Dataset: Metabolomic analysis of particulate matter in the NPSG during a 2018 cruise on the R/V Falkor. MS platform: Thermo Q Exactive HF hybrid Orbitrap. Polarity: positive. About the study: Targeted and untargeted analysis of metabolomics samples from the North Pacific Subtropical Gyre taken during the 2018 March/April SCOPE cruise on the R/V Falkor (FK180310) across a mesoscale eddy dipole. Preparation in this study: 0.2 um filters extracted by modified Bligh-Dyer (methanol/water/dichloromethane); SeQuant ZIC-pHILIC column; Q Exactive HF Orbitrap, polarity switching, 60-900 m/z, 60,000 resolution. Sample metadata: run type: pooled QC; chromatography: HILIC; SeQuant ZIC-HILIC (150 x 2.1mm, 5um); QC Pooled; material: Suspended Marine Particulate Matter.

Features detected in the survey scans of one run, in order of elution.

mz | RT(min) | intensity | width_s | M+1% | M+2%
311.146 | 21.03 | 1.2e5 | 7 | - | -
128.878 | 21.03 | 1.0e5 | 7 | - | -
497.832 | 21.03 | 9.1e4 | 7 | - | -
97.077 | 21.03 | 8.5e4 | 10 | - | -
560.358 | 21.05 | 1.7e5 | 14 | - | -
531.835 | 21.05 | 1.2e5 | 7 | - | -
235.850 | 21.06 | 1.2e5 | 32 | - | -
60.056 | 21.06 | 1.0e5 | 14 | - | -
895.784 | 21.08 | 2.1e5 | 25 | - | -
83.038 | 21.08 | 1.3e5 | 25 | - | -
475.875 | 21.09 | 2.1e5 | 5 | - | -
602.849 | 21.09 | 1.7e5 | 11 | - | -
609.832 | 21.09 | 1.7e5 | 6 | - | -
334.899 | 21.09 | 1.3e5 | 8 | - | -
228.940 | 21.09 | 1.1e5 | 13 | - | -
571.811 | 21.11 | 2.4e5 | 47 | - | -
604.317 | 21.11 | 2.2e5 | 7 | - | -
186.957 | 21.11 | 1.6e5 | 4 | - | -
505.841 | 21.11 | 1.5e5 | 19 | - | -
780.838 | 21.11 | 1.2e5 | 12 | - | -
132.102 | 21.11 | 1.2e5 | 7 | - | -
194.118 | 21.11 | 1.1e5 | 8 | - | -
558.822 | 21.11 | 9.8e4 | 7 | - | -
442.863 | 21.12 | 2.4e5 | 56 | - | -
231.116 | 21.12 | 1.8e5 | 330 | - | -
227.282 | 21.12 | 1.8e5 | 10 | - | -
610.803 | 21.12 | 1.7e5 | 34 | - | -
537.874 | 21.12 | 1.6e5 | 36 | - | -
593.329 | 21.12 | 1.3e5 | 14 | - | -
540.347 | 21.12 | 1.2e5 | 6 | - | -
276.941 | 21.12 | 1.1e5 | 7 | - | -
447.349 | 21.12 | 1.1e5 | 11 | - | -
637.796 | 21.14 | 2.0e5 | 25 | - | -
561.807 | 21.14 | 1.8e5 | 7 | - | -
72.081 | 21.14 | 1.6e5 | 17 | - | -
158.027 | 21.14 | 1.3e5 | 29 | - | -
834.783 | 21.15 | 1.4e5 | 8 | - | -
233.991 | 21.15 | 1.2e5 | 43 | - | -
827.739 | 21.15 | 1.1e5 | 5 | - | -
562.329 | 21.15 | 1.1e5 | 8 | - | -
75.056 | 21.15 | 9.9e4 | 16 | - | -
109.065 | 21.15 | 8.7e4 | 6 | - | -
832.315 | 21.17 | 2.3e5 | 8 | - | -
719.302 | 21.17 | 1.5e5 | 8 | - | -
805.757 | 21.18 | 1.7e5 | 16 | - | -
421.870 | 21.18 | 1.1e5 | 9 | - | -
254.932 | 21.18 | 1.1e5 | 6 | - | -
646.310 | 21.20 | 1.6e5 | 8 | - | -
761.795 | 21.20 | 1.6e5 | 24 | - | -
730.296 | 21.20 | 1.3e5 | 13 | - | -
103.051 | 21.20 | 1.2e5 | 12 | - | -
129.031 | 21.21 | 1.6e5 | 5 | - | -
876.276 | 21.21 | 1.3e5 | 7 | - | -
109.102 | 21.21 | 1.2e5 | 8 | - | -
773.756 | 21.23 | 1.7e5 | 21 | - | -
586.785 | 21.24 | 2.0e5 | 35 | - | -
582.338 | 21.24 | 1.9e5 | 22 | - | -
454.842 | 21.24 | 1.6e5 | 12 | - | -
443.904 | 21.24 | 1.1e5 | 6 | - | -
84.056 | 21.25 | 1.4e5 | 8 | - | -
83.536 | 21.25 | 1.1e5 | 6 | - | -
704.807 | 21.27 | 2.7e5 | 11 | - | -
750.804 | 21.27 | 1.7e5 | 16 | - | -
426.851 | 21.27 | 1.1e5 | 13 | - | -
713.826 | 21.28 | 2.5e5 | 20 | - | -
784.742 | 21.28 | 2.3e5 | 8 | - | -
783.777 | 21.28 | 2.0e5 | 9 | - | -
275.940 | 21.28 | 1.7e5 | 44 | - | -
660.780 | 21.28 | 1.5e5 | 12 | - | -
111.040 | 21.28 | 1.4e5 | 12 | - | -
692.752 | 21.28 | 1.3e5 | 4 | - | -
83.038 | 21.28 | 1.1e5 | 6 | - | -
61.975 | 21.28 | 1.1e5 | 19 | - | -
686.764 | 21.28 | 1.1e5 | 4 | - | -
630.784 | 21.30 | 2.7e5 | 9 | - | -
626.839 | 21.30 | 2.6e5 | 19 | - | -
666.321 | 21.30 | 2.5e5 | 27 | - | -
706.842 | 21.30 | 1.9e5 | 6 | - | -
315.907 | 21.30 | 1.8e5 | 35 | - | -
889.746 | 21.30 | 1.1e5 | 8 | - | -
132.102 | 21.30 | 1.1e5 | 6 | - | -
80.954 | 21.30 | 9.3e4 | 15 | - | -
726.788 | 21.31 | 1.9e5 | 13 | - | -
358.854 | 21.31 | 1.9e5 | 9 | - | -
510.852 | 21.31 | 1.8e5 | 35 | - | -
549.805 | 21.31 | 1.7e5 | 13 | - | -
872.772 | 21.31 | 1.7e5 | 12 | - | -
780.838 | 21.31 | 1.5e5 | 15 | - | -
675.779 | 21.31 | 1.4e5 | 6 | - | -
551.338 | 21.31 | 1.2e5 | 5 | - | -
248.931 | 21.33 | 1.7e5 | 35 | - | -
839.799 | 21.33 | 1.6e5 | 10 | - | -
616.816 | 21.33 | 1.5e5 | 4 | - | -
398.846 | 21.33 | 1.3e5 | 6 | - | -
736.809 | 21.33 | 8.8e4 | 5 | - | -
620.825 | 21.34 | 2.7e5 | 16 | - | -
662.817 | 21.34 | 2.6e5 | 20 | - | -
671.835 | 21.34 | 2.5e5 | 16 | - | -
622.358 | 21.34 | 2.4e5 | 13 | - | -
598.843 | 21.34 | 2.2e5 | 21 | - | -
611.804 | 21.34 | 2.1e5 | 14 | - | -
547.833 | 21.34 | 1.9e5 | 13 | - | -
834.785 | 21.34 | 1.4e5 | 8 | - | -
209.942 | 21.34 | 1.2e5 | 23 | - | -
186.918 | 21.34 | 1.2e5 | 14 | - | -
436.841 | 21.36 | 2.6e5 | 18 | - | -
714.768 | 21.36 | 2.5e5 | 18 | - | -
631.815 | 21.36 | 2.4e5 | 16 | - | -
805.759 | 21.36 | 2.3e5 | 11 | - | -
773.756 | 21.36 | 2.2e5 | 10 | - | -
684.798 | 21.36 | 2.1e5 | 18 | - | -
600.815 | 21.36 | 2.0e5 | 15 | - | -
567.843 | 21.36 | 1.9e5 | 12 | - | -
761.295 | 21.36 | 1.9e5 | 10 | - | -
768.780 | 21.36 | 1.9e5 | 12 | - | -
677.312 | 21.36 | 1.7e5 | 11 | - | -
253.932 | 21.36 | 1.6e5 | 39 | - | -
94.930 | 21.36 | 1.5e5 | 19 | - | -
863.815 | 21.36 | 1.5e5 | 10 | - | -
292.883 | 21.36 | 1.4e5 | 10 | - | -
540.348 | 21.36 | 1.3e5 | 12 | - | -
290.910 | 21.36 | 1.1e5 | 11 | - | -
652.762 | 21.37 | 2.7e5 | 18 | - | -
129.061 | 21.37 | 2.1e5 | 17 | - | -
635.322 | 21.37 | 1.8e5 | 19 | - | -
186.957 | 21.37 | 1.7e5 | 19 | - | -
506.874 | 21.37 | 1.6e5 | 13 | - | -
578.833 | 21.37 | 1.4e5 | 12 | - | -
72.081 | 21.37 | 8.9e4 | 5 | - | -
608.777 | 21.39 | 2.7e5 | 18 | - | -
755.817 | 21.39 | 2.3e5 | 18 | - | -
792.294 | 21.39 | 2.1e5 | 20 | - | -
736.748 | 21.39 | 1.9e5 | 23 | - | -
129.031 | 21.39 | 1.3e5 | 11 | - | -
142.967 | 21.39 | 1.3e5 | 26 | - | -
65.020 | 21.40 | 2.4e5 | 27 | - | -
754.785 | 21.40 | 1.9e5 | 23 | - | -
128.877 | 21.40 | 1.9e5 | 10 | - | -
877.748 | 21.40 | 1.9e5 | 24 | - | -
767.310 | 21.40 | 1.5e5 | 7 | - | -
866.760 | 21.42 | 2.7e5 | 17 | - | -
330.877 | 21.42 | 2.7e5 | 24 | - | -
678.815 | 21.42 | 1.8e5 | 27 | - | -
237.110 | 21.42 | 1.4e5 | 15 | - | -
762.766 | 21.43 | 2.6e5 | 18 | - | -
228.910 | 21.43 | 2.5e5 | 22 | - | -
888.740 | 21.43 | 2.2e5 | 10 | - | -
865.286 | 21.43 | 2.0e5 | 27 | - | -
622.859 | 21.43 | 1.3e5 | 10 | - | -
591.858 | 21.45 | 2.7e5 | 7 | - | -
715.799 | 21.45 | 2.6e5 | 8 | - | -
750.304 | 21.45 | 2.3e5 | 28 | - | -
236.072 | 21.45 | 2.2e5 | 11 | - | -
129.062 | 21.45 | 2.2e5 | 18 | - | -
846.748 | 21.45 | 2.2e5 | 13 | - | -
783.778 | 21.45 | 2.0e5 | 7 | - | -
799.780 | 21.45 | 2.0e5 | 10 | - | -
73.532 | 21.45 | 1.7e5 | 11 | - | -
660.779 | 21.45 | 1.6e5 | 4 | - | -
646.311 | 21.45 | 1.4e5 | 10 | - | -
827.739 | 21.45 | 1.3e5 | 14 | - | -
359.922 | 21.46 | 2.6e5 | 16 | - | -
673.807 | 21.46 | 2.6e5 | 21 | - | -
589.825 | 21.46 | 2.5e5 | 9 | - | -
647.782 | 21.46 | 2.4e5 | 4 | - | -
542.319 | 21.46 | 2.1e5 | 13 | - | -
841.772 | 21.46 | 1.7e5 | 21 | - | -
664.350 | 21.48 | 2.7e5 | 5 | - | -
876.278 | 21.48 | 1.9e5 | 11 | - | -
852.763 | 21.48 | 1.9e5 | 9 | - | -
615.312 | 21.48 | 1.8e5 | 5 | - | -
64.987 | 21.48 | 1.5e5 | 21 | - | -
251.944 | 21.48 | 1.5e5 | 9 | - | -
613.339 | 21.49 | 2.7e5 | 18 | - | -
227.277 | 21.49 | 2.6e5 | 17 | - | -
830.781 | 21.49 | 2.5e5 | 19 | - | -
664.789 | 21.49 | 1.9e5 | 6 | - | -
731.763 | 21.49 | 1.8e5 | 8 | - | -
895.786 | 21.49 | 1.8e5 | 8 | - | -
594.832 | 21.49 | 1.7e5 | 23 | - | -
606.294 | 21.49 | 1.2e5 | 6 | - | -
130.134 | 21.50 | 2.6e5 | 17 | - | -
102.067 | 21.54 | 1.9e5 | 4 | - | -
146.129 | 21.54 | 5.5e4 | 4 | - | -
